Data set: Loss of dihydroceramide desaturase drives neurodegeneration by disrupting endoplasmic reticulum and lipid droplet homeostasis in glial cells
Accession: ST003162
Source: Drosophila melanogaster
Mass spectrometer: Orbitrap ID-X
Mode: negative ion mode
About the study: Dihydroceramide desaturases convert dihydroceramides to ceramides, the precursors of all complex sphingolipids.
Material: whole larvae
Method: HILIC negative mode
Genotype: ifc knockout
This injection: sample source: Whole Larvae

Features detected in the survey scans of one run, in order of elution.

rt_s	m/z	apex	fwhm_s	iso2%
424	212.507	1.5e4	8	-
424	769.137	1.3e4	5	-
425	118.051	3.2e4	26	-
425	519.053	3.0e4	7	-
425	686.051	1.9e4	3	-
425	114.936	1.7e4	4	-
425	145.062	1.4e4	8	-
426	112.052	6.6e4	12	-
426	130.087	1.0e5	4	-
426	686.053	1.5e4	3	-
426	138.031	1.4e4	20	-
427	161.046	9.7e4	3	-
427	74.025	5.7e4	2	-
427	187.025	1.5e4	8	-
427	602.143	2.1e4	5	-
428	128.035	1.6e5	3	-
428	99.020	7.6e4	11	-
428	121.041	2.7e4	15	-
428	166.054	2.6e4	43	-
428	261.038	1.9e4	8	-
428	135.945	1.6e4	13	-
428	173.489	1.6e4	7	-
428	91.022	1.3e5	5	-
428	83.025	6.0e4	13	-
428	141.021	5.3e4	8	-
428	103.040	3.3e4	10	-
428	123.902	3.2e4	11	-
428	130.041	1.8e4	10	-
428	223.046	1.2e4	8	-
429	90.010	4.1e4	10	-
429	157.052	2.4e4	12	-
429	130.087	9.3e4	7	-
429	135.045	3.5e4	6	-
429	301.152	1.3e4	7	-
429	88.004	1.2e4	43	-
430	159.031	2.0e4	21	-
431	91.022	1.1e5	4	-
432	116.072	3.3e4	5	-
432	101.024	3.2e4	3	-
432	93.001	2.8e4	17	-
432	114.936	1.5e4	5	-
433	74.025	5.4e4	4	-
433	97.041	5.0e4	8	-
434	763.187	1.3e4	4	-
434	101.024	3.7e4	6	-
434	85.030	1.9e4	3	-
435	96.970	1.5e5	7	-
435	141.021	5.5e4	9	-
435	549.061	2.3e4	3	-
436	180.067	1.9e5	2	-
436	147.030	1.7e5	2	-
436	146.046	1.4e5	2	-
436	401.130	1.2e5	2	-
436	384.114	9.6e4	2	-
436	171.006	9.1e4	2	-
436	214.049	7.5e4	2	-
436	154.062	7.1e4	2	-
436	306.076	7.0e4	2	-
436	601.140	5.2e4	6	6
436	346.055	4.1e4	2	-
436	333.059	3.6e4	2	-
436	194.082	1.9e4	2	-
436	356.999	1.6e4	4	-
436	131.046	1.4e4	2	-
436	549.064	3.6e4	6	-
437	130.087	8.6e4	22	-
437	78.959	3.6e4	6	-
437	199.001	2.6e4	9	-
437	114.020	1.3e4	33	-
437	266.088	2.0e5	2	-
437	128.035	1.6e5	6	-
437	519.053	6.3e4	6	-
437	97.041	4.5e4	7	-
437	90.010	4.4e4	5	-
437	111.009	3.3e4	9	-
437	258.039	2.4e4	18	-
437	130.041	1.5e4	4	-
438	445.053	6.0e4	7	-
438	112.052	6.0e4	9	-
438	116.929	2.2e4	6	-
438	601.139	1.7e4	3	-
438	763.193	2.7e4	9	7
438	274.141	1.8e4	8	-
438	259.031	1.4e4	6	-
439	99.020	7.5e4	20	-
439	383.119	1.3e4	12	-
440	178.051	1.2e5	2	-
440	85.030	3.5e4	9	-
440	114.936	1.4e4	3	-
440	159.031	1.2e4	3	-
440	129.019	1.1e5	8	-
440	119.025	4.1e4	4	-
440	130.041	1.5e4	8	-
441	179.056	7.8e4	17	-
441	221.060	5.2e4	8	5
441	123.902	3.0e4	5	-
441	526.119	2.2e4	6	-
441	92.025	2.2e4	16	-
441	319.043	1.7e4	8	-
441	425.130	1.6e4	11	-
441	260.125	1.3e5	8	-
441	96.960	2.0e4	8	-
442	101.024	4.2e4	7	-
443	112.986	2.0e4	5	-
443	100.986	1.9e4	24	-
443	97.041	4.6e4	3	-
443	90.010	4.3e4	12	-
443	116.025	2.2e4	6	-
443	116.928	2.0e4	4	-
443	763.194	1.5e4	2	-
444	565.047	4.7e4	8	-
444	383.119	1.9e4	6	-
444	770.260	1.6e4	7	-
444	96.960	4.2e4	3	-
444	123.902	2.4e4	8	-
446	116.928	1.6e4	12	-
447	119.025	3.6e4	3	-
447	134.047	4.4e4	9	-
447	116.035	2.4e4	13	-
448	74.025	4.1e4	7	-
448	114.936	1.2e4	4	-
448	184.002	2.6e4	8	-
450	134.047	4.7e4	7	-
450	116.025	2.0e4	4	-
450	217.119	1.1e5	8	-
450	231.135	1.3e4	8	-
451	289.115	2.0e5	7	1
451	271.105	2.5e4	7	-
452	112.052	5.7e4	5	-
452	93.001	2.7e4	8	-
452	235.076	1.4e4	8	-
452	97.041	4.8e4	16	-
452	118.051	2.4e4	7	-
453	96.970	1.5e5	14	-
453	130.041	1.4e4	8	-
453	123.902	2.3e4	3	-
453	245.126	1.2e4	8	-
454	78.959	2.4e4	2	-
455	128.035	1.4e5	5	-
455	134.047	3.4e4	3	-
455	103.040	3.0e4	6	-
456	130.087	7.4e4	2	-
456	90.010	3.5e4	4	-
456	99.020	6.8e4	2	-
457	203.020	7.8e4	9	-
457	160.962	1.7e4	4	-
457	138.980	1.5e4	5	-
458	356.989	9.3e4	6	-
458	779.081	6.2e4	5	-
458	159.031	1.7e4	18	-
458	521.056	1.7e4	3	-
458	876.263	1.5e4	4	-
458	202.120	1.4e4	6	-
458	463.049	1.4e4	3	-
458	144.020	1.3e4	45	-
458	601.140	1.2e4	2	-
458	283.264	1.2e5	13	-
458	763.191	4.7e4	4	-
458	113.036	3.3e4	34	-
458	421.075	3.0e4	4	-
458	168.991	2.2e4	7	-
458	541.035	2.0e4	2	-
459	955.743	4.9e4	4	-
459	955.834	4.8e4	1	-
459	148.040	3.7e4	25	-
459	230.126	1.9e4	6	-
459	172.063	1.7e4	25	-
459	279.233	1.6e4	6	-
459	178.051	1.9e5	16	-
459	128.035	1.7e5	4	-
459	91.022	1.4e5	3	-
459	201.071	5.0e4	4	-
459	281.249	4.8e4	6	-
459	116.072	4.6e4	16	-
459	116.035	3.4e4	14	-
459	116.025	3.1e4	20	-
459	142.051	1.4e4	5	-
459	114.056	1.6e5	30	-
459	202.068	1.5e5	3	-
459	202.070	1.5e5	3	-
459	202.057	1.4e5	3	-
459	199.002	1.4e5	7	-
459	202.088	1.4e5	3	-
459	173.488	1.3e5	3	-
459	202.067	1.0e5	3	-
459	130.087	1.0e5	6	-
459	780.092	7.7e4	5	-
459	955.653	6.0e4	3	-
459	121.041	4.9e4	40	-
459	118.051	4.9e4	5	-
459	123.902	3.9e4	26	-
459	82.030	3.4e4	11	-
459	876.097	3.1e4	3	-
459	114.936	2.7e4	5	-
459	157.052	2.6e4	23	-
459	686.121	2.5e4	4	-
459	74.991	2.4e4	4	-
459	130.041	2.3e4	10	-
459	125.899	2.1e4	5	-
459	241.012	2.1e4	7	-
459	96.009	2.0e4	18	-
459	505.168	2.0e4	3	-
459	158.036	1.9e4	6	-
459	134.061	1.8e4	14	-
459	113.024	1.8e4	4	-
459	118.041	1.4e4	9	-
460	255.233	1.5e5	87	-
460	202.059	9.8e4	3	-
460	227.202	6.1e4	21	-
460	91.030	5.7e4	10	-
460	92.025	3.3e4	16	-
460	164.072	3.0e4	6	-
460	157.123	3.0e4	8	-
460	78.957	2.3e4	9	-
460	107.025	2.3e4	36	-
460	120.057	2.0e4	6	-
460	201.658	1.8e4	3	-
460	181.052	1.7e4	4	-
460	202.499	1.6e4	4	-
460	140.025	1.4e4	3	-
460	955.926	4.6e4	5	-
460	666.218	3.5e4	5	-
460	253.218	2.6e4	5	-
460	542.046	2.2e4	4	-
460	402.995	1.4e4	6	-
461	781.103	1.3e5	4	-
461	99.020	8.3e4	8	-
461	74.025	6.1e4	9	-
461	119.025	5.9e4	16	-
461	425.081	5.7e4	5	-
461	956.019	4.4e4	5	-
461	88.988	3.4e4	11	-
461	127.051	2.4e4	4	-
461	133.041	1.7e4	18	-
461	128.035	1.9e5	3	-
461	282.015	9.6e4	9	-
461	112.052	6.9e4	9	-
461	130.014	5.9e4	5	-
461	317.146	5.8e4	6	-
461	764.202	5.1e4	5	-
461	98.025	4.7e4	25	-
461	112.986	3.2e4	24	-
461	543.056	3.2e4	5	-
461	256.237	2.6e4	20	-
461	119.050	2.1e4	9	-
461	95.025	2.1e4	33	-
461	358.009	1.5e4	3	-
461	154.062	1.4e4	2	-
462	782.114	1.2e5	6	-
462	173.489	5.6e4	2	-
462	261.030	5.1e4	8	-
462	90.010	4.4e4	8	-
462	135.045	4.1e4	32	-
462	926.256	2.8e4	8	-
462	228.205	1.6e4	3	-
462	76.970	3.3e4	42	-
462	163.040	2.3e4	6	-
463	912.634	1.3e4	5	-
463	260.029	1.4e5	2	-
463	260.042	5.5e4	8	-
463	111.020	1.8e4	5	-
464	275.089	1.3e4	5	-
464	128.035	1.7e5	2	-
464	130.087	8.7e4	2	-
465	202.071	2.7e4	2	-
465	781.099	1.4e4	2	-
466	88.040	1.8e5	13	-
466	114.056	1.4e5	22	-
466	97.041	5.0e4	7	-
466	543.058	1.8e4	3	-
466	128.035	1.6e5	2	-
466	89.024	8.9e4	36	-
466	141.021	7.3e4	21	-
466	74.025	5.6e4	7	-
466	98.025	3.9e4	5	-
466	260.044	2.4e4	7	-
466	157.052	1.8e4	7	-
466	111.020	1.5e4	119	-
467	101.024	2.5e4	19	-
468	112.052	6.0e4	4	-
468	125.024	2.4e4	13	-
468	91.022	1.3e5	30	-
468	83.025	5.1e4	8	-
468	98.956	3.1e4	3	-
469	99.020	7.2e4	26	-
469	206.039	1.8e4	10	-
469	112.052	5.8e4	6	-
469	184.986	5.1e4	3	-
470	180.067	1.9e5	4	-
470	358.000	5.9e4	8	-
470	130.041	1.3e4	3	-
470	98.956	4.2e4	2	-
471	74.025	3.7e4	4	-
471	178.051	1.1e5	3	-
471	88.988	4.2e4	6	-
471	112.986	1.9e4	3	-
472	665.215	1.7e5	6	-
472	98.956	4.5e4	4	-
472	119.025	3.5e4	6	-
472	194.928	2.6e4	8	-
472	100.986	1.7e4	13	-
472	763.185	1.4e4	6	-
473	184.986	1.3e5	7	-
473	92.025	1.9e4	5	-
473	157.052	1.7e4	3	-
473	282.953	2.6e4	6	-
474	203.104	1.4e5	8	-
475	112.052	5.2e4	3	-
476	136.943	1.8e4	20	-
476	263.476	1.3e4	8	-
477	505.989	8.1e4	8	3
477	157.052	1.7e4	3	-
478	253.071	3.8e4	7	-
478	527.959	2.1e4	8	11
478	341.108	1.8e5	2	-
478	133.014	1.6e5	2	-
478	96.970	7.9e4	8	-
478	184.986	7.4e4	5	-
478	90.010	4.3e4	13	-
478	135.045	4.0e4	20	-
478	147.030	3.6e4	2	-
478	101.024	2.0e4	19	-
478	426.022	2.0e4	7	-
478	112.986	2.0e4	15	-
479	130.041	1.4e4	6	-
480	141.021	3.8e4	2	-
482	78.959	2.0e4	4	-
482	112.052	5.3e4	13	-
482	141.021	4.9e4	4	-
482	97.041	4.9e4	16	-
482	119.025	3.8e4	7	-
482	113.036	2.3e4	4	-
482	92.025	1.9e4	6	-
482	275.089	1.9e4	7	-
482	303.039	1.9e4	8	-
482	114.020	1.4e4	57	-
483	260.125	1.2e5	7	-
483	98.025	3.6e4	16	-
483	157.052	1.9e4	15	-
483	130.041	1.3e4	5	-
485	242.115	1.8e5	8	-
485	83.025	3.8e4	4	-
485	189.088	1.6e4	8	-
485	282.107	1.3e4	7	-
486	103.040	2.9e4	7	-
486	116.929	2.1e4	13	-
486	276.028	2.1e4	7	-
486	100.986	1.7e4	32	-
486	96.960	1.3e5	2	-
486	159.031	1.9e4	14	-
486	92.025	1.7e4	7	-
488	111.009	1.4e4	2	-
488	88.040	1.2e5	2	-
488	156.946	2.7e4	15	-
489	141.021	4.4e4	7	-
489	74.025	3.0e4	4	-
491	141.021	4.6e4	6	-
491	87.009	4.4e4	3	-
491	129.019	2.3e4	3	-
491	611.147	1.5e4	4	-
492	91.030	4.2e4	7	-
492	827.271	1.7e4	15	-
492	173.009	3.3e4	3	-
492	134.047	2.0e4	35	-
492	92.026	1.8e4	3	-
493	87.009	6.0e4	2	-
493	76.970	2.0e4	10	-
493	96.960	6.3e4	4	-
494	130.087	6.9e4	5	-
494	90.971	3.7e4	4	-
494	90.010	3.7e4	12	-
494	128.986	1.8e4	9	-
494	191.012	1.4e4	6	-
495	85.030	3.7e4	7	-
495	597.045	1.5e4	6	-
496	95.006	5.7e4	5	-
496	405.017	4.6e4	6	13
496	147.030	3.7e4	10	-
496	231.000	3.6e4	7	13
496	294.993	2.5e4	10	-
496	118.051	2.4e4	44	-
496	112.986	2.4e4	8	-
496	246.978	2.3e4	6	-
496	213.990	2.2e4	8	-
496	148.040	2.1e4	258	-
496	228.967	1.6e4	7	-
496	173.488	1.3e4	10	-
496	126.989	1.5e5	9	-
496	128.035	1.4e5	14	-
496	88.040	1.3e5	36	-
496	178.051	1.3e5	18	-
496	87.009	9.9e4	4	-
496	173.009	7.5e4	8	-
496	129.019	6.6e4	9	-
496	168.999	5.4e4	8	-
496	112.052	4.9e4	3	-
496	90.971	4.5e4	2	-
496	217.016	2.1e4	9	-
497	114.996	3.1e4	8	-
497	92.026	1.9e4	8	-
